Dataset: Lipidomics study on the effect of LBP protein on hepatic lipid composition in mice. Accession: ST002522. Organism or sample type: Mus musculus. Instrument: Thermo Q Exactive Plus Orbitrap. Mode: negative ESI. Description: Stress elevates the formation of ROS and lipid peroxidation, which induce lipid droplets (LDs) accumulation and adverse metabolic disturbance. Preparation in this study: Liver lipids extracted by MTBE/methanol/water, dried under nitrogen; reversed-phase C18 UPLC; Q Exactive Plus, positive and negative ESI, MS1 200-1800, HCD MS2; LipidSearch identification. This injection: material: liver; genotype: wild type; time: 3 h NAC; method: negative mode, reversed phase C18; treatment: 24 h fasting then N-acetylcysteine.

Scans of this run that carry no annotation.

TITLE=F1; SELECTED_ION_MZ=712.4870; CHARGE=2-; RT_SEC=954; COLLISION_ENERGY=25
|| MZ || norm. int. ||
|| 1145.7466 || 42 ||
|| 712.4861 || 99 ||
|| 417.2425 || 112 ||
|| 415.2252 || 207 ||
|| 391.2264 || 104 ||
|| 389.2134 || 60 ||
|| 301.2383 || 44 ||
|| 301.2004 || 63 ||
|| 282.2523 || 82 ||
|| 281.2483 || 873 ||
|| 281.2129 || 41 ||
|| 280.2367 || 150 ||
|| 279.2329 || 999 ||
|| 255.2326 || 295 ||
|| 254.2191 || 43 ||
|| 253.2169 || 203 ||
|| 152.9951 || 162 ||
//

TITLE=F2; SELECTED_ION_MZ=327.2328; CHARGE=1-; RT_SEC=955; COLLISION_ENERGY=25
|| MZ || norm. int. ||
|| 327.2282 || 999 ||
|| 283.2425 || 890 ||
|| 250.8445 || 279 ||
|| 165.8011 || 225 ||
|| 75.0076 || 437 ||
//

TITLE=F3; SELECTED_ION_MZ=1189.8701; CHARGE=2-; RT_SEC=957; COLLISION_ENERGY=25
|| MZ || norm. int. ||
|| 739.0048 || 121 ||
|| 738.5037 || 52 ||
|| 726.4925 || 47 ||
|| 725.9974 || 187 ||
|| 725.4907 || 115 ||
|| 417.2416 || 124 ||
|| 416.2291 || 73 ||
|| 415.2261 || 308 ||
|| 308.2683 || 45 ||
|| 307.2647 || 164 ||
|| 282.2516 || 143 ||
|| 281.2485 || 836 ||
|| 280.2356 || 234 ||
|| 279.2328 || 999 ||
|| 152.9951 || 146 ||
//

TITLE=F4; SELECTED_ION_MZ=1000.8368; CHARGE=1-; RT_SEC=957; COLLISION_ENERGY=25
|| MZ || norm. int. ||
|| 727.4041 || 447 ||
|| 652.5413 || 395 ||
|| 387.1583 || 421 ||
|| 330.7432 || 365 ||
|| 327.2320 || 999 ||
|| 255.2335 || 801 ||
|| 138.1688 || 415 ||
|| 110.9455 || 418 ||
//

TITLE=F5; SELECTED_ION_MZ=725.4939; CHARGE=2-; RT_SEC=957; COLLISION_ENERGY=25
|| MZ || norm. int. ||
|| 725.4948 || 72 ||
|| 417.2404 || 90 ||
|| 416.2281 || 53 ||
|| 415.2255 || 244 ||
|| 283.2639 || 41 ||
|| 282.2517 || 118 ||
|| 281.2484 || 830 ||
|| 280.2361 || 192 ||
|| 279.2328 || 999 ||
|| 152.9949 || 151 ||
//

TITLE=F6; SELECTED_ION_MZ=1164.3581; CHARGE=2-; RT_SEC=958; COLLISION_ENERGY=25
|| MZ || norm. int. ||
|| 725.4899 || 119 ||
|| 593.3722 || 132 ||
|| 462.8965 || 76 ||
|| 416.2317 || 90 ||
|| 415.2249 || 209 ||
|| 387.0641 || 85 ||
|| 284.7409 || 86 ||
|| 282.2502 || 177 ||
|| 281.2484 || 724 ||
|| 280.2361 || 235 ||
|| 279.2327 || 999 ||
|| 255.2333 || 198 ||
|| 231.9913 || 79 ||
|| 221.0971 || 82 ||
|| 152.9953 || 135 ||
|| 80.9132 || 70 ||
|| 78.6707 || 96 ||
|| 75.8362 || 74 ||
|| 75.2584 || 81 ||
//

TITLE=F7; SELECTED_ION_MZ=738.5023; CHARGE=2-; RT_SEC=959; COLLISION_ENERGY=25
|| MZ || norm. int. ||
|| 738.5044 || 166 ||
|| 417.2419 || 57 ||
|| 416.2304 || 46 ||
|| 415.2257 || 254 ||
|| 309.2804 || 91 ||
|| 308.2669 || 85 ||
|| 307.2642 || 465 ||
|| 305.2491 || 44 ||
|| 303.2331 || 144 ||
|| 301.2301 || 42 ||
|| 282.2528 || 61 ||
|| 281.2482 || 486 ||
|| 280.2363 || 145 ||
|| 279.2328 || 999 ||
|| 255.2330 || 44 ||
|| 228.0519 || 45 ||
|| 152.9951 || 170 ||
//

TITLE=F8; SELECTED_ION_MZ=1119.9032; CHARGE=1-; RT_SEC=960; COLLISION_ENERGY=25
|| MZ || norm. int. ||
|| 1059.8862 || 999 ||
|| 890.0696 || 58 ||
|| 779.6496 || 374 ||
|| 777.6240 || 202 ||
|| 648.7560 || 59 ||
|| 639.5678 || 54 ||
|| 428.3479 || 55 ||
|| 368.3476 || 60 ||
|| 301.2408 || 65 ||
|| 301.2051 || 150 ||
|| 281.2488 || 95 ||
|| 279.2328 || 283 ||
|| 168.0422 || 134 ||
|| 81.0957 || 50 ||
//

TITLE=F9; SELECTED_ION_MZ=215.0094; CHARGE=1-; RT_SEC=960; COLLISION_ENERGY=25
|| MZ || norm. int. ||
|| 215.1273 || 8 ||
|| 215.0573 || 6 ||
|| 215.0483 || 7 ||
|| 215.0093 || 999 ||
|| 214.9596 || 7 ||
//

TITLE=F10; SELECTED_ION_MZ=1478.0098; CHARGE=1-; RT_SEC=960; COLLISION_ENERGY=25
|| MZ || norm. int. ||
|| 1478.0122 || 339 ||
|| 723.4989 || 194 ||
|| 697.4793 || 173 ||
|| 695.4639 || 76 ||
|| 433.2351 || 129 ||
|| 417.2399 || 73 ||
|| 415.2260 || 444 ||
|| 309.2795 || 42 ||
|| 307.2645 || 204 ||
|| 281.2483 || 232 ||
|| 280.2365 || 82 ||
|| 279.2329 || 999 ||
|| 152.9950 || 450 ||
|| 78.9579 || 262 ||
//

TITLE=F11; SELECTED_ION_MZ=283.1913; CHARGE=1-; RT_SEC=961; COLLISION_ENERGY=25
|| MZ || norm. int. ||
|| 283.1948 || 999 ||
|| 265.1807 || 235 ||
|| 221.1914 || 103 ||
|| 215.0110 || 82 ||
|| 144.8948 || 74 ||
//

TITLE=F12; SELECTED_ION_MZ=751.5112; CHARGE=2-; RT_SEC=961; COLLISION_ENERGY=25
|| MZ || norm. int. ||
|| 751.5129 || 208 ||
|| 709.1710 || 282 ||
|| 415.2208 || 200 ||
|| 323.5941 || 208 ||
|| 307.2643 || 792 ||
|| 303.2325 || 257 ||
|| 301.2467 || 411 ||
|| 301.2036 || 706 ||
|| 279.2341 || 999 ||
|| 266.5399 || 186 ||
|| 254.6864 || 185 ||
|| 252.5105 || 179 ||
|| 220.2875 || 207 ||
|| 215.8574 || 191 ||
|| 152.9946 || 222 ||
|| 143.0482 || 193 ||
|| 118.1710 || 225 ||
|| 98.7031 || 172 ||
//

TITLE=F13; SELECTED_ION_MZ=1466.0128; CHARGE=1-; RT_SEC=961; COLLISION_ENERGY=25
|| MZ || norm. int. ||
|| 1466.0055 || 572 ||
|| 976.9334 || 201 ||
|| 697.4774 || 285 ||
|| 433.2364 || 405 ||
|| 415.2254 || 470 ||
|| 301.2063 || 644 ||
|| 295.2631 || 325 ||
|| 281.2485 || 332 ||
|| 279.2325 || 999 ||
|| 152.9948 || 442 ||
|| 78.9578 || 298 ||
//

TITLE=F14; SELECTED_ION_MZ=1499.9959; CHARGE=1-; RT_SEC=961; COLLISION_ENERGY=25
|| MZ || norm. int. ||
|| 1499.9971 || 999 ||
|| 912.2140 || 158 ||
|| 882.2898 || 172 ||
|| 702.7157 || 168 ||
|| 415.2272 || 245 ||
|| 382.1709 || 141 ||
|| 307.2639 || 159 ||
|| 300.3123 || 150 ||
|| 279.2336 || 874 ||
|| 178.2256 || 142 ||
|| 152.9949 || 190 ||
|| 78.9583 || 155 ||
//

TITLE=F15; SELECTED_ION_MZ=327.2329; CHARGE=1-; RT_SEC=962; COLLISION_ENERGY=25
|| MZ || norm. int. ||
|| 301.2243 || 394 ||
|| 283.2426 || 999 ||
|| 230.0010 || 453 ||
//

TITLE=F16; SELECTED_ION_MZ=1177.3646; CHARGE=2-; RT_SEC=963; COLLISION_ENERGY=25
|| MZ || norm. int. ||
|| 1405.6528 || 49 ||
|| 1277.4290 || 46 ||
|| 951.8742 || 44 ||
|| 726.0032 || 56 ||
|| 725.4911 || 139 ||
|| 691.1857 || 51 ||
|| 546.4891 || 44 ||
|| 417.2406 || 97 ||
|| 416.2333 || 46 ||
|| 415.2260 || 225 ||
|| 301.2498 || 69 ||
|| 301.2108 || 130 ||
|| 282.2532 || 133 ||
|| 281.2483 || 701 ||
|| 280.2365 || 161 ||
|| 279.2662 || 76 ||
|| 279.2328 || 999 ||
|| 255.2320 || 81 ||
|| 253.2152 || 57 ||
|| 152.9955 || 107 ||
|| 144.9111 || 46 ||
|| 126.2319 || 45 ||
//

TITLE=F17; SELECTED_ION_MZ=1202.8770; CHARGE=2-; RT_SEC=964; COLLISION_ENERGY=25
|| MZ || norm. int. ||
|| 1547.0096 || 99 ||
|| 911.1619 || 112 ||
|| 415.2253 || 183 ||
|| 307.2648 || 305 ||
|| 301.2372 || 244 ||
|| 301.2002 || 150 ||
|| 281.2499 || 533 ||
|| 280.2371 || 185 ||
|| 279.2323 || 999 ||
|| 176.7873 || 84 ||
|| 173.4641 || 84 ||
|| 152.9955 || 160 ||
|| 129.0309 || 99 ||
|| 84.9534 || 87 ||
//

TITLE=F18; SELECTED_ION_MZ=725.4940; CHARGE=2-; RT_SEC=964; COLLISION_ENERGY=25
|| MZ || norm. int. ||
|| 725.4924 || 85 ||
|| 417.2401 || 90 ||
|| 416.2278 || 68 ||
|| 415.2249 || 219 ||
|| 282.2526 || 131 ||
|| 281.2480 || 709 ||
|| 280.2359 || 242 ||
|| 279.2327 || 999 ||
|| 152.9949 || 146 ||
//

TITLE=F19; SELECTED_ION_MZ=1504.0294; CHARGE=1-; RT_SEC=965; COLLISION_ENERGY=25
|| MZ || norm. int. ||
|| 1126.8209 || 213 ||
|| 724.4989 || 279 ||
|| 415.2263 || 309 ||
|| 307.2639 || 295 ||
|| 301.2319 || 310 ||
|| 280.2365 || 228 ||
|| 279.2318 || 999 ||
|| 274.4265 || 208 ||
|| 243.2489 || 245 ||
|| 230.1974 || 317 ||
|| 215.1976 || 219 ||
|| 209.7163 || 216 ||
|| 176.1080 || 228 ||
|| 152.9949 || 615 ||
|| 126.2233 || 203 ||
|| 119.0568 || 210 ||
|| 98.2678 || 218 ||
//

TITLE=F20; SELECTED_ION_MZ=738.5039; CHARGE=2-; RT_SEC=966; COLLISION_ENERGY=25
|| MZ || norm. int. ||
|| 991.8470 || 63 ||
|| 738.5056 || 227 ||
|| 452.2760 || 51 ||
|| 417.2379 || 81 ||
|| 416.2279 || 65 ||
|| 415.2271 || 245 ||
|| 309.2802 || 50 ||
|| 308.2644 || 56 ||
|| 307.2649 || 460 ||
|| 303.2328 || 433 ||
|| 302.5482 || 47 ||
|| 301.2160 || 171 ||
|| 282.2513 || 47 ||
|| 281.2484 || 414 ||
|| 280.2376 || 214 ||
|| 279.2325 || 999 ||
|| 255.2328 || 154 ||
|| 152.9948 || 146 ||
|| 98.2825 || 45 ||
|| 83.2558 || 44 ||
|| 78.0552 || 47 ||
//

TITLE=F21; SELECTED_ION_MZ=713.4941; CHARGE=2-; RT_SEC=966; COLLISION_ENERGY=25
|| MZ || norm. int. ||
|| 727.2283 || 47 ||
|| 713.4913 || 89 ||
|| 417.2409 || 82 ||
|| 415.2255 || 115 ||
|| 391.2266 || 136 ||
|| 301.2448 || 55 ||
|| 301.2098 || 88 ||
|| 282.2523 || 116 ||
|| 281.2483 || 999 ||
|| 280.2361 || 65 ||
|| 279.2328 || 410 ||
|| 255.2330 || 348 ||
|| 152.9951 || 115 ||
//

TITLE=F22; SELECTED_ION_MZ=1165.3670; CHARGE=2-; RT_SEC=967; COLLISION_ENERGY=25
|| MZ || norm. int. ||
|| 1042.0005 || 48 ||
|| 726.5016 || 57 ||
|| 713.9921 || 75 ||
|| 713.4918 || 165 ||
|| 440.9069 || 55 ||
|| 417.2398 || 105 ||
|| 416.2300 || 73 ||
|| 415.2255 || 182 ||
|| 391.2246 || 145 ||
|| 364.0575 || 49 ||
|| 307.2635 || 49 ||
|| 282.2507 || 130 ||
|| 281.2482 || 999 ||
|| 280.2369 || 99 ||
|| 279.2327 || 724 ||
|| 256.2347 || 49 ||
|| 255.2320 || 339 ||
|| 231.2880 || 62 ||
|| 152.9946 || 143 ||
|| 137.0505 || 45 ||
|| 107.2812 || 45 ||
|| 98.2685 || 51 ||
//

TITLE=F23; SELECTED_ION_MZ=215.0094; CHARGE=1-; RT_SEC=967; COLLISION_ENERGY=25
|| MZ || norm. int. ||
|| 215.1281 || 14 ||
|| 215.0578 || 6 ||
|| 215.0093 || 999 ||
|| 214.9703 || 5 ||
|| 214.9602 || 9 ||
//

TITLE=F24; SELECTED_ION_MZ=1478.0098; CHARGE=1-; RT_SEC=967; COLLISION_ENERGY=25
|| MZ || norm. int. ||
|| 1478.0067 || 447 ||
|| 723.4983 || 257 ||
|| 697.4850 || 168 ||
|| 433.2375 || 139 ||
|| 417.2374 || 50 ||
|| 415.2257 || 443 ||
|| 309.2805 || 40 ||
|| 307.2636 || 240 ||
|| 301.2320 || 196 ||
|| 283.2642 || 64 ||
|| 281.2492 || 281 ||
|| 280.2361 || 90 ||
|| 279.2664 || 66 ||
|| 279.2329 || 999 ||
|| 152.9950 || 486 ||
|| 78.9579 || 251 ||
//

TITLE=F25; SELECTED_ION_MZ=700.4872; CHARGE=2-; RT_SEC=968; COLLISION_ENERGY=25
|| MZ || norm. int. ||
|| 856.7423 || 107 ||
|| 786.4929 || 115 ||
|| 391.2253 || 307 ||
|| 301.2112 || 328 ||
|| 282.2520 || 188 ||
|| 281.2490 || 727 ||
|| 280.2337 || 194 ||
|| 279.2323 || 796 ||
|| 256.2341 || 143 ||
|| 255.2324 || 999 ||
|| 195.0038 || 90 ||
|| 152.9950 || 208 ||
|| 129.9113 || 94 ||
//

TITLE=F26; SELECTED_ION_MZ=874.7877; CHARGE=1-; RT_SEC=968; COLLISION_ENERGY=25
|| MZ || norm. int. ||
|| 281.2502 || 999 ||
|| 231.2880 || 646 ||
|| 204.4207 || 579 ||
|| 162.7573 || 650 ||
|| 128.5800 || 590 ||
|| 127.6134 || 582 ||
|| 114.4296 || 658 ||
|| 90.7342 || 617 ||
|| 87.6638 || 602 ||
//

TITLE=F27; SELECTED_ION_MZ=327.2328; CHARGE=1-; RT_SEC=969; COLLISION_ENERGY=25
|| MZ || norm. int. ||
|| 301.2143 || 350 ||
|| 283.2422 || 999 ||
|| 214.1471 || 251 ||
|| 155.8964 || 277 ||
|| 88.0777 || 252 ||
|| 75.0075 || 288 ||
//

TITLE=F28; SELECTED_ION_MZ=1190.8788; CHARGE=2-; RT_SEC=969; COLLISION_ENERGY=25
|| MZ || norm. int. ||
|| 980.3981 || 67 ||
|| 738.5002 || 81 ||
|| 725.9792 || 97 ||
|| 464.6533 || 62 ||
|| 419.2643 || 60 ||
|| 416.2341 || 75 ||
|| 415.2260 || 239 ||
|| 375.1603 || 77 ||
|| 309.2831 || 69 ||
|| 307.2644 || 246 ||
|| 282.2501 || 101 ||
|| 281.2486 || 719 ||
|| 280.2381 || 165 ||
|| 279.2328 || 999 ||
|| 255.2318 || 103 ||
|| 229.6624 || 115 ||
|| 213.7547 || 63 ||
|| 152.9950 || 166 ||
|| 132.4261 || 60 ||
|| 97.1421 || 65 ||
|| 96.7383 || 61 ||
//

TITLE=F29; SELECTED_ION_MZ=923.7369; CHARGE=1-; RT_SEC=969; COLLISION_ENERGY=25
|| MZ || norm. int. ||
|| 766.5096 || 807 ||
|| 229.2578 || 879 ||
|| 228.6682 || 999 ||
|| 228.6452 || 828 ||
//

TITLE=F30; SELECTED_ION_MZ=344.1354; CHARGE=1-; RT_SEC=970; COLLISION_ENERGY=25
|| MZ || norm. int. ||
|| 301.2110 || 999 ||
|| 243.1451 || 330 ||
|| 197.2415 || 375 ||
|| 168.0569 || 370 ||
|| 153.0552 || 280 ||
|| 136.0717 || 344 ||
//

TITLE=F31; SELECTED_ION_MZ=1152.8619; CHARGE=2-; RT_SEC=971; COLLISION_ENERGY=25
|| MZ || norm. int. ||
|| 1530.5509 || 136 ||
|| 1451.9536 || 151 ||
|| 816.5942 || 143 ||
|| 796.4343 || 131 ||
|| 787.4304 || 138 ||
|| 700.9860 || 159 ||
|| 700.4800 || 176 ||
|| 649.4453 || 158 ||
|| 415.2264 || 173 ||
|| 391.2241 || 300 ||
|| 282.2488 || 172 ||
|| 281.2471 || 999 ||
|| 280.2358 || 165 ||
|| 279.2321 || 802 ||
|| 276.7438 || 122 ||
|| 256.2360 || 134 ||
|| 255.2325 || 732 ||
|| 248.6665 || 113 ||
|| 110.9405 || 137 ||
|| 109.1678 || 113 ||
|| 106.5884 || 118 ||
|| 99.4872 || 133 ||
//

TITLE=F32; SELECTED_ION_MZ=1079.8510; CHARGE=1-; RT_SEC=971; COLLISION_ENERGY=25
|| MZ || norm. int. ||
|| 1079.8458 || 817 ||
|| 823.6041 || 999 ||
|| 403.3549 || 340 ||
|| 301.2172 || 330 ||
|| 279.2312 || 357 ||
|| 255.2314 || 598 ||
//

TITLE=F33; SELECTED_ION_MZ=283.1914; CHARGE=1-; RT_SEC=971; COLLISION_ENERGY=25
|| MZ || norm. int. ||
|| 283.1936 || 999 ||
|| 265.1801 || 311 ||
|| 239.2020 || 167 ||
|| 221.1912 || 120 ||
|| 168.0392 || 90 ||
//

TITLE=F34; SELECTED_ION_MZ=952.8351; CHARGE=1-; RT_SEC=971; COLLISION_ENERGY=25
|| MZ || norm. int. ||
|| 279.2327 || 999 ||
|| 229.7939 || 113 ||
|| 195.1971 || 73 ||
|| 144.8973 || 66 ||
//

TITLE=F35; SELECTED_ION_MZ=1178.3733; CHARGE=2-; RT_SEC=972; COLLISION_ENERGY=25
|| MZ || norm. int. ||
|| 796.3668 || 74 ||
|| 726.5204 || 143 ||
|| 713.4913 || 138 ||
|| 417.2422 || 197 ||
|| 416.2281 || 90 ||
|| 415.2245 || 207 ||
|| 391.2254 || 128 ||
|| 307.2661 || 140 ||
|| 282.2509 || 217 ||
|| 281.2481 || 879 ||
|| 280.2370 || 249 ||
|| 279.2332 || 999 ||
|| 264.1511 || 71 ||
|| 255.2315 || 218 ||
|| 153.7114 || 72 ||
|| 152.9949 || 103 ||
|| 98.2741 || 67 ||
//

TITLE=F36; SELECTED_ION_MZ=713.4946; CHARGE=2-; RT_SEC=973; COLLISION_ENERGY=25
|| MZ || norm. int. ||
|| 713.4970 || 111 ||
|| 581.3682 || 53 ||
|| 579.7681 || 45 ||
|| 417.2436 || 76 ||
|| 415.2266 || 149 ||
|| 391.2254 || 171 ||
|| 307.2644 || 56 ||
|| 301.2234 || 60 ||
|| 283.2635 || 90 ||
|| 282.2514 || 126 ||
|| 281.2484 || 999 ||
|| 280.2359 || 113 ||
|| 279.2329 || 749 ||
|| 256.2355 || 47 ||
|| 255.2327 || 489 ||
|| 228.0941 || 63 ||
|| 173.7808 || 47 ||
|| 152.9951 || 170 ||
//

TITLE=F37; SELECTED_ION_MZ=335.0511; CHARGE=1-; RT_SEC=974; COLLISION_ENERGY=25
|| MZ || norm. int. ||
|| 335.0507 || 999 ||
|| 301.2157 || 656 ||
|| 265.0746 || 223 ||
|| 265.0497 || 987 ||
|| 213.9700 || 197 ||
//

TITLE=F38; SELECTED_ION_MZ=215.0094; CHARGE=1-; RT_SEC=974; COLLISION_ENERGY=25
|| MZ || norm. int. ||
|| 215.0092 || 999 ||
|| 154.9463 || 6 ||
//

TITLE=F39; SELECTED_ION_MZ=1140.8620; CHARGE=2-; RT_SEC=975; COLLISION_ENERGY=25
|| MZ || norm. int. ||
|| 1483.4049 || 146 ||
|| 1471.0371 || 138 ||
|| 1462.5359 || 133 ||
|| 713.4976 || 273 ||
|| 529.8525 || 130 ||
|| 464.6965 || 134 ||
|| 391.2269 || 269 ||
|| 301.2426 || 237 ||
|| 301.2041 || 238 ||
|| 281.2475 || 999 ||
|| 279.2920 || 124 ||
|| 279.2331 || 664 ||
|| 255.2320 || 698 ||
|| 168.1907 || 131 ||
|| 165.5692 || 130 ||
|| 152.9953 || 158 ||
|| 127.8253 || 151 ||
|| 126.2211 || 160 ||
|| 121.5779 || 142 ||
|| 108.1212 || 129 ||
|| 85.7899 || 128 ||
//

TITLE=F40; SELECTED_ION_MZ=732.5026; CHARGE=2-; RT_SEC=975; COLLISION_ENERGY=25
|| MZ || norm. int. ||
|| 301.2083 || 598 ||
|| 279.2331 || 928 ||
|| 234.6346 || 652 ||
|| 227.5183 || 999 ||
|| 109.9902 || 620 ||
|| 95.2203 || 654 ||
//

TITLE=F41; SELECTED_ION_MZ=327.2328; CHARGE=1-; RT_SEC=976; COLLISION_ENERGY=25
|| MZ || norm. int. ||
|| 327.2285 || 999 ||
|| 301.2278 || 704 ||
|| 299.9542 || 228 ||
|| 283.2421 || 889 ||
|| 229.1942 || 273 ||
|| 110.9351 || 241 ||
|| 75.0076 || 497 ||
//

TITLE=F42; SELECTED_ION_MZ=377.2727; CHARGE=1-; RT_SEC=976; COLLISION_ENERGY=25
|| MZ || norm. int. ||
|| 334.9865 || 816 ||
|| 301.2148 || 999 ||
|| 191.1098 || 881 ||
|| 134.9307 || 739 ||
|| 110.9414 || 920 ||
|| 88.0157 || 791 ||
//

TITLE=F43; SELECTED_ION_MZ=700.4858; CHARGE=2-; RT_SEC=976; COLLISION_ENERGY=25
|| MZ || norm. int. ||
|| 700.4890 || 203 ||
|| 675.5686 || 141 ||
|| 557.5698 || 136 ||
|| 391.2267 || 245 ||
|| 301.2322 || 469 ||
|| 281.2482 || 817 ||
|| 280.3233 || 157 ||
|| 279.2330 || 805 ||
|| 255.2322 || 999 ||
|| 237.4599 || 124 ||
|| 152.9953 || 235 ||
|| 137.7815 || 124 ||
|| 89.2628 || 130 ||
|| 83.3856 || 117 ||
//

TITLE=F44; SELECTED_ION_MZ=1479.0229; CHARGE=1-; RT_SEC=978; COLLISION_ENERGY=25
|| MZ || norm. int. ||
|| 1312.6880 || 200 ||
|| 697.4689 || 200 ||
|| 577.9226 || 192 ||
|| 418.9199 || 201 ||
|| 415.2266 || 335 ||
|| 312.7228 || 179 ||
|| 307.2621 || 197 ||
|| 301.2247 || 171 ||
|| 281.2486 || 296 ||
|| 279.2339 || 999 ||
|| 152.9950 || 400 ||
|| 78.9578 || 378 ||
//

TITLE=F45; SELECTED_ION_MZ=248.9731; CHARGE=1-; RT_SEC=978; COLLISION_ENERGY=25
|| MZ || norm. int. ||
|| 248.9729 || 999 ||
|| 112.9847 || 13 ||
//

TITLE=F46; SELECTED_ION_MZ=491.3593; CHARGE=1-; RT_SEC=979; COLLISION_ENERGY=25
|| MZ || norm. int. ||
|| 433.8790 || 988 ||
|| 122.2859 || 797 ||
|| 112.9198 || 999 ||
|| 90.4992 || 828 ||
//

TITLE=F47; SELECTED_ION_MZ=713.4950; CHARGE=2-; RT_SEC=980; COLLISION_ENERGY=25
|| MZ || norm. int. ||
|| 1066.9159 || 92 ||
|| 713.4922 || 126 ||
|| 417.2397 || 120 ||
|| 415.2288 || 101 ||
|| 391.2258 || 234 ||
|| 301.2438 || 138 ||
|| 301.2042 || 204 ||
|| 281.2484 || 999 ||
|| 279.2327 || 715 ||
|| 255.2323 || 561 ||
|| 168.0440 || 82 ||
|| 152.9952 || 171 ||
|| 118.2802 || 92 ||
|| 109.2855 || 79 ||
//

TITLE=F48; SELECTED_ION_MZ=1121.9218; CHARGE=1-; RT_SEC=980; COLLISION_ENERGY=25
|| MZ || norm. int. ||
|| 1061.8994 || 999 ||
|| 1061.6406 || 41 ||
|| 779.6445 || 476 ||
|| 777.6287 || 152 ||
|| 301.2212 || 51 ||
|| 283.2652 || 90 ||
|| 281.2481 || 286 ||
|| 228.0572 || 45 ||
|| 168.0422 || 131 ||
|| 117.9884 || 43 ||
|| 78.9578 || 49 ||
//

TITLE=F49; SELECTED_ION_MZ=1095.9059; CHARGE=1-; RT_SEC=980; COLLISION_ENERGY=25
|| MZ || norm. int. ||
|| 1035.8860 || 999 ||
|| 779.6442 || 476 ||
|| 753.6309 || 174 ||
|| 751.6108 || 50 ||
|| 281.2480 || 102 ||
|| 255.2318 || 197 ||
|| 168.0422 || 160 ||
|| 115.0978 || 48 ||
|| 78.9581 || 58 ||
//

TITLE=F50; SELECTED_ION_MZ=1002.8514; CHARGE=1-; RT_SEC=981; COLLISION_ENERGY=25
|| MZ || norm. int. ||
|| 447.6916 || 373 ||
|| 364.0993 || 329 ||
|| 327.6804 || 325 ||
|| 327.2330 || 999 ||
|| 301.2209 || 485 ||
|| 285.9271 || 324 ||
|| 197.2257 || 325 ||
|| 144.8980 || 394 ||
|| 113.0513 || 318 ||
|| 110.9351 || 406 ||
//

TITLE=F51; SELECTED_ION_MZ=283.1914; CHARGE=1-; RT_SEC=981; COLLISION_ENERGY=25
|| MZ || norm. int. ||
|| 283.1952 || 999 ||
|| 265.1808 || 184 ||
|| 239.1998 || 157 ||
|| 221.1922 || 129 ||
|| 209.0314 || 106 ||
|| 144.8958 || 117 ||
|| 129.8286 || 82 ||
//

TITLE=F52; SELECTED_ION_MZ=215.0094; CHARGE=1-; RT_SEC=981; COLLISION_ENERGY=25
|| MZ || norm. int. ||
|| 215.0092 || 999 ||
|| 154.9461 || 6 ||
//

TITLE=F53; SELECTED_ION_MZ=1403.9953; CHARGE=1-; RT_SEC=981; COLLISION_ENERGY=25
|| MZ || norm. int. ||
|| 1403.9968 || 690 ||
|| 809.4731 || 60 ||
|| 729.5157 || 89 ||
|| 673.4822 || 777 ||
|| 435.2509 || 43 ||
|| 417.2416 || 142 ||
|| 409.2358 || 219 ||
|| 391.2252 || 583 ||
|| 301.2172 || 44 ||
|| 281.2482 || 568 ||
|| 255.2326 || 999 ||
|| 155.9992 || 41 ||
|| 152.9949 || 470 ||
|| 78.9578 || 260 ||
//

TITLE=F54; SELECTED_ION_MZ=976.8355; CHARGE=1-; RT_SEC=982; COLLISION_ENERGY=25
|| MZ || norm. int. ||
|| 621.0579 || 378 ||
|| 582.9055 || 428 ||
|| 574.9397 || 353 ||
|| 327.2339 || 999 ||
|| 301.2185 || 503 ||
|| 288.0884 || 397 ||
|| 219.0047 || 338 ||
|| 110.9408 || 366 ||
//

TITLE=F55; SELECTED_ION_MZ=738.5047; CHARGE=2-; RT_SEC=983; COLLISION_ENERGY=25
|| MZ || norm. int. ||
|| 738.5005 || 635 ||
|| 712.6889 || 77 ||
|| 700.6747 || 75 ||
|| 415.2263 || 162 ||
|| 373.1123 || 79 ||
|| 307.2645 || 291 ||
|| 303.2332 || 999 ||
|| 301.2296 || 204 ||
|| 281.2479 || 247 ||
|| 280.2368 || 155 ||
|| 279.2331 || 800 ||
|| 259.2441 || 66 ||
|| 255.2314 || 382 ||
|| 165.6964 || 80 ||
|| 152.9949 || 76 ||
|| 144.8806 || 73 ||
|| 109.9548 || 71 ||
|| 102.1760 || 68 ||
//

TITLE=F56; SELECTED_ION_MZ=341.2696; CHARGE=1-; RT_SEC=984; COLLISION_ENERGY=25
|| MZ || norm. int. ||
|| 341.2696 || 386 ||
|| 336.2005 || 174 ||
|| 301.2319 || 608 ||
|| 297.2409 || 771 ||
|| 283.2644 || 325 ||
|| 281.0889 || 367 ||
|| 243.1632 || 188 ||
|| 239.0403 || 318 ||
|| 179.0546 || 234 ||
|| 119.0344 || 179 ||
|| 101.0231 || 218 ||
|| 89.0227 || 224 ||
|| 75.0077 || 999 ||
//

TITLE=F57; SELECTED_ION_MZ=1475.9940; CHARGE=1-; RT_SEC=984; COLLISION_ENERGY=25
|| MZ || norm. int. ||
|| 1475.9889 || 464 ||
|| 1217.3153 || 87 ||
|| 723.4941 || 189 ||
|| 695.4600 || 157 ||
|| 441.2495 || 83 ||
|| 433.2357 || 133 ||
|| 415.2256 || 461 ||
|| 307.2648 || 148 ||
|| 305.2505 || 82 ||
|| 301.2115 || 123 ||
|| 281.2467 || 174 ||
|| 279.2331 || 999 ||
|| 152.9950 || 355 ||
|| 78.9576 || 179 ||
//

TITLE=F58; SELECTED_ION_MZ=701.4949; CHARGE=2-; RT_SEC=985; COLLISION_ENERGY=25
|| MZ || norm. int. ||
|| 569.3682 || 69 ||
|| 417.2399 || 86 ||
|| 392.2338 || 65 ||
|| 391.2243 || 265 ||
|| 301.2124 || 117 ||
|| 282.2504 || 134 ||
|| 281.2484 || 999 ||
|| 256.2354 || 85 ||
|| 255.2323 || 721 ||
|| 218.8514 || 58 ||
|| 152.9951 || 145 ||
|| 141.5110 || 52 ||
|| 78.6679 || 55 ||
//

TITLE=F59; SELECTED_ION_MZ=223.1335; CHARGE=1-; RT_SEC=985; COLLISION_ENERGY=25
|| MZ || norm. int. ||
|| 223.1325 || 800 ||
|| 213.7754 || 88 ||
|| 190.8878 || 833 ||
|| 181.1228 || 258 ||
|| 181.0334 || 98 ||
|| 179.1068 || 296 ||
|| 179.0693 || 139 ||
|| 162.8929 || 999 ||
|| 161.8849 || 632 ||
|| 146.8976 || 451 ||
//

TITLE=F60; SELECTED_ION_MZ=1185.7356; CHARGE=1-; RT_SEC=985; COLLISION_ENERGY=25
|| MZ || norm. int. ||
|| 1185.7271 || 689 ||
|| 1156.3303 || 245 ||
|| 931.2781 || 252 ||
|| 781.9293 || 250 ||
|| 745.6904 || 238 ||
|| 695.4676 || 319 ||
|| 567.6566 || 254 ||
|| 472.5795 || 275 ||
|| 433.2362 || 611 ||
|| 279.2329 || 868 ||
|| 152.9951 || 999 ||
|| 87.9448 || 213 ||
//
